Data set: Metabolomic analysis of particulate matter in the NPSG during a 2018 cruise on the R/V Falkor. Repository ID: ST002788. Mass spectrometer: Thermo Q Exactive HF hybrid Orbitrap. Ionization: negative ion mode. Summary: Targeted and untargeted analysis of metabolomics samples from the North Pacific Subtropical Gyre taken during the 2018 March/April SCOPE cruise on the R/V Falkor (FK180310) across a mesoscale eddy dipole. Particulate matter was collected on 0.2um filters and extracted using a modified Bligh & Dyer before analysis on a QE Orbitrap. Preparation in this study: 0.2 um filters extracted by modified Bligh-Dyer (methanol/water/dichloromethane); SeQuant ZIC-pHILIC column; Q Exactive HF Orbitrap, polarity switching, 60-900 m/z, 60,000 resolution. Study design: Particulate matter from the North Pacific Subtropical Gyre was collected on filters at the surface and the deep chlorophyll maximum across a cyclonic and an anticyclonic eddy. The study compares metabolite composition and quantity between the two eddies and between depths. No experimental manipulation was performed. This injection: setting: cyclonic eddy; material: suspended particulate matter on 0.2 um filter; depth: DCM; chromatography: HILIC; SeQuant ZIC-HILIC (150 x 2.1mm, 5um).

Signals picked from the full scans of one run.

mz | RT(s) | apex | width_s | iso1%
66.009 | 1158 | 4.2e5 | 7 | -
69.008 | 1158 | 2.0e5 | 6 | -
84.019 | 1158 | 1.7e5 | 7 | -
139.050 | 1158 | 1.6e5 | 38 | -
138.030 | 1158 | 1.3e5 | 7 | -
112.039 | 1158 | 1.1e5 | 6 | -
113.035 | 1159 | 1.8e5 | 45 | -
83.049 | 1160 | 1.5e5 | 6 | -
202.073 | 1161 | 1.8e5 | 19 | -
227.360 | 1161 | 1.5e5 | 12 | -
107.037 | 1161 | 1.2e5 | 6 | -
142.040 | 1162 | 9.2e4 | 13 | -
61.017 | 1162 | 3.2e5 | 9 | -
256.236 | 1162 | 1.5e5 | 110 | -
129.018 | 1162 | 9.6e4 | 12 | -
61.009 | 1163 | 2.1e5 | 40 | -
60.974 | 1163 | 1.9e5 | 47 | -
158.035 | 1163 | 7.7e4 | 7 | -
184.937 | 1164 | 1.7e5 | 37 | -
198.078 | 1165 | 2.0e5 | 25 | -
227.364 | 1165 | 1.9e5 | 30 | -
277.130 | 1165 | 1.6e5 | 9 | -
198.956 | 1165 | 1.1e5 | 22 | -
89.013 | 1166 | 1.7e5 | 38 | -
348.870 | 1166 | 1.2e5 | 9 | -
138.019 | 1166 | 1.0e5 | 11 | -
95.979 | 1166 | 9.4e4 | 7 | -
166.054 | 1166 | 8.3e4 | 6 | -
61.004 | 1168 | 1.8e5 | 12 | -
60.979 | 1168 | 1.6e5 | 19 | -
137.940 | 1169 | 3.3e5 | 34 | -
61.027 | 1169 | 2.3e5 | 14 | -
64.000 | 1169 | 1.3e5 | 6 | -
118.040 | 1170 | 5.8e5 | 28 | -
157.051 | 1170 | 5.7e5 | 8 | -
171.067 | 1170 | 5.2e5 | 12 | -
93.008 | 1170 | 3.2e5 | 11 | -
172.062 | 1170 | 2.9e5 | 16 | -
119.024 | 1170 | 2.6e5 | 12 | -
146.035 | 1170 | 2.3e5 | 22 | -
216.089 | 1170 | 2.2e5 | 32 | -
116.024 | 1170 | 2.0e5 | 16 | -
191.057 | 1170 | 1.9e5 | 19 | -
110.043 | 1170 | 1.9e5 | 25 | -
178.061 | 1170 | 1.8e5 | 16 | -
135.030 | 1170 | 1.7e5 | 11 | -
160.062 | 1170 | 1.5e5 | 17 | -
135.055 | 1170 | 1.5e5 | 39 | -
84.019 | 1170 | 1.4e5 | 17 | -
67.029 | 1170 | 1.3e5 | 14 | -
191.093 | 1170 | 1.2e5 | 11 | -
164.082 | 1170 | 1.1e5 | 15 | -
108.056 | 1170 | 9.7e4 | 8 | -
158.046 | 1170 | 9.5e4 | 14 | -
100.039 | 1171 | 1.7e5 | 48 | -
72.008 | 1172 | 1.5e5 | 21 | -
289.130 | 1172 | 1.0e5 | 11 | -
69.008 | 1173 | 1.9e5 | 16 | -
84.008 | 1173 | 1.8e5 | 96 | -
127.050 | 1173 | 1.6e5 | 29 | -
94.004 | 1173 | 1.2e5 | 7 | -
248.922 | 1173 | 1.1e5 | 6 | -
100.003 | 1173 | 9.9e4 | 17 | -
152.046 | 1173 | 2.2e5 | 17 | -
61.004 | 1173 | 1.8e5 | 6 | -
176.046 | 1173 | 1.7e5 | 9 | -
123.019 | 1173 | 1.6e5 | 58 | -
138.030 | 1173 | 1.5e5 | 17 | -
120.019 | 1173 | 1.2e5 | 31 | -
110.024 | 1173 | 1.0e5 | 13 | -
131.035 | 1174 | 6.1e5 | 18 | -
61.001 | 1174 | 5.8e5 | 5 | -
60.869 | 1174 | 5.0e5 | 4 | -
189.078 | 1174 | 4.3e5 | 12 | -
90.009 | 1174 | 3.3e5 | 8 | -
201.077 | 1174 | 1.8e5 | 54 | -
228.089 | 1174 | 1.7e5 | 12 | -
103.039 | 1174 | 1.3e5 | 69 | -
133.059 | 1174 | 1.0e5 | 16 | -
92.032 | 1174 | 1.0e5 | 8 | -
60.016 | 1174 | 1.0e5 | 5 | -
113.035 | 1176 | 2.0e5 | 17 | -
227.366 | 1176 | 1.8e5 | 17 | -
108.039 | 1176 | 1.2e5 | 13 | -
95.979 | 1176 | 1.0e5 | 9 | -
94.963 | 1177 | 1.4e5 | 30 | -
193.073 | 1177 | 1.2e5 | 5 | -
61.017 | 1178 | 6.7e5 | 7 | -
109.941 | 1178 | 1.8e5 | 33 | -
171.102 | 1178 | 8.9e4 | 10 | -
289.897 | 1179 | 1.2e5 | 9 | -
112.985 | 1179 | 7.8e4 | 7 | -
61.009 | 1181 | 1.8e5 | 34 | -
61.005 | 1181 | 1.4e5 | 8 | -
214.933 | 1181 | 1.2e5 | 40 | -
60.975 | 1182 | 1.6e5 | 10 | -
248.922 | 1183 | 1.2e5 | 18 | -
72.992 | 1183 | 9.2e4 | 7 | -
346.875 | 1183 | 7.7e4 | 6 | -
94.992 | 1184 | 1.7e5 | 69 | -
72.008 | 1184 | 1.6e5 | 14 | -
108.056 | 1184 | 9.6e4 | 15 | -
60.979 | 1185 | 1.7e5 | 17 | -
85.028 | 1185 | 1.5e5 | 60 | -
280.906 | 1185 | 1.3e5 | 33 | -
61.027 | 1185 | 2.6e5 | 21 | -
181.958 | 1186 | 9.0e4 | 7 | -
116.933 | 1187 | 1.3e5 | 25 | -
171.138 | 1187 | 1.0e5 | 8 | -
125.899 | 1187 | 8.9e4 | 24 | -
61.036 | 1189 | 2.0e5 | 16 | -
108.039 | 1189 | 1.0e5 | 13 | -
133.059 | 1189 | 9.9e4 | 7 | -
158.035 | 1189 | 9.6e4 | 7 | -
139.050 | 1190 | 1.2e5 | 16 | -
119.060 | 1190 | 7.6e4 | 6 | -
150.030 | 1191 | 1.9e5 | 50 | -
116.024 | 1191 | 1.8e5 | 6 | -
256.911 | 1191 | 1.6e5 | 44 | -
116.927 | 1191 | 1.4e5 | 18 | -
96.969 | 1192 | 4.1e5 | 59 | -
216.089 | 1192 | 1.4e5 | 16 | -
184.062 | 1193 | 1.1e5 | 13 | -
304.921 | 1194 | 1.1e5 | 27 | -
103.039 | 1194 | 9.3e4 | 7 | -
203.093 | 1195 | 1.6e5 | 70 | -
89.013 | 1195 | 1.6e5 | 8 | -
289.897 | 1195 | 1.3e5 | 10 | -
174.067 | 1195 | 1.2e5 | 9 | -
128.034 | 1195 | 1.2e5 | 16 | -
183.067 | 1195 | 1.2e5 | 10 | -
151.050 | 1195 | 1.1e5 | 14 | -
191.093 | 1195 | 9.2e4 | 10 | -
134.071 | 1196 | 1.4e5 | 45 | -
87.019 | 1196 | 8.9e4 | 27 | -
61.027 | 1197 | 2.7e5 | 12 | -
60.967 | 1197 | 2.5e5 | 8 | -
138.030 | 1197 | 1.6e5 | 15 | -
300.894 | 1197 | 1.3e5 | 6 | -
259.920 | 1197 | 1.1e5 | 11 | -
117.018 | 1197 | 1.4e5 | 51 | -
325.892 | 1198 | 1.2e5 | 6 | -
72.992 | 1198 | 1.2e5 | 5 | -
125.899 | 1198 | 1.1e5 | 17 | -
115.075 | 1199 | 3.7e5 | 108 | -
140.046 | 1199 | 2.0e5 | 9 | -
61.009 | 1199 | 1.7e5 | 37 | -
110.024 | 1199 | 1.2e5 | 19 | -
67.029 | 1200 | 1.3e5 | 10 | -
191.057 | 1200 | 1.2e5 | 8 | -
178.061 | 1201 | 1.2e5 | 6 | -
289.130 | 1202 | 9.3e4 | 6 | -
60.957 | 1203 | 1.8e5 | 11 | -
114.985 | 1204 | 2.5e5 | 31 | -
103.039 | 1204 | 7.9e4 | 13 | -
142.962 | 1205 | 3.3e5 | 24 | -
339.905 | 1205 | 2.0e5 | 17 | -
60.979 | 1205 | 1.8e5 | 22 | -
171.138 | 1205 | 1.6e5 | 15 | -
60.957 | 1206 | 3.0e5 | 13 | -
198.078 | 1206 | 1.9e5 | 49 | -
159.067 | 1207 | 4.2e5 | 8 | -
216.089 | 1207 | 2.1e5 | 10 | -
61.010 | 1207 | 1.8e5 | 10 | -
210.078 | 1207 | 1.7e5 | 9 | -
259.920 | 1207 | 1.2e5 | 6 | -
259.119 | 1207 | 1.2e5 | 26 | -
225.089 | 1207 | 8.4e4 | 5 | -
238.949 | 1208 | 2.2e5 | 36 | -
127.050 | 1208 | 1.6e5 | 5 | -
181.958 | 1209 | 4.3e5 | 25 | -
61.027 | 1209 | 2.5e5 | 18 | -
95.979 | 1209 | 1.1e5 | 4 | -
239.923 | 1209 | 1.0e5 | 9 | -
196.935 | 1210 | 3.2e5 | 32 | -
111.019 | 1210 | 2.7e5 | 14 | -
173.083 | 1210 | 1.8e5 | 17 | -
249.970 | 1210 | 1.4e5 | 22 | -
178.062 | 1210 | 1.2e5 | 17 | -
164.082 | 1210 | 9.4e4 | 5 | -
108.056 | 1210 | 7.7e4 | 10 | -
150.030 | 1211 | 2.4e5 | 6 | -
116.024 | 1211 | 2.2e5 | 7 | -
94.029 | 1211 | 1.9e5 | 32 | -
108.039 | 1211 | 1.3e5 | 5 | -
128.034 | 1211 | 1.2e5 | 6 | -
398.870 | 1212 | 1.2e5 | 17 | -
60.870 | 1213 | 6.0e5 | 6 | -
182.955 | 1213 | 5.0e5 | 27 | -
251.919 | 1213 | 1.5e5 | 7 | -
61.005 | 1214 | 1.6e5 | 10 | -
310.878 | 1214 | 1.6e5 | 11 | -
220.950 | 1214 | 1.5e5 | 23 | -
80.964 | 1215 | 5.1e5 | 29 | -
248.927 | 1215 | 4.6e5 | 28 | -
251.421 | 1215 | 3.0e5 | 45 | -
345.888 | 1215 | 2.1e5 | 10 | -
206.937 | 1215 | 1.9e5 | 25 | -
204.913 | 1215 | 1.2e5 | 16 | -
157.086 | 1215 | 1.1e5 | 5 | -
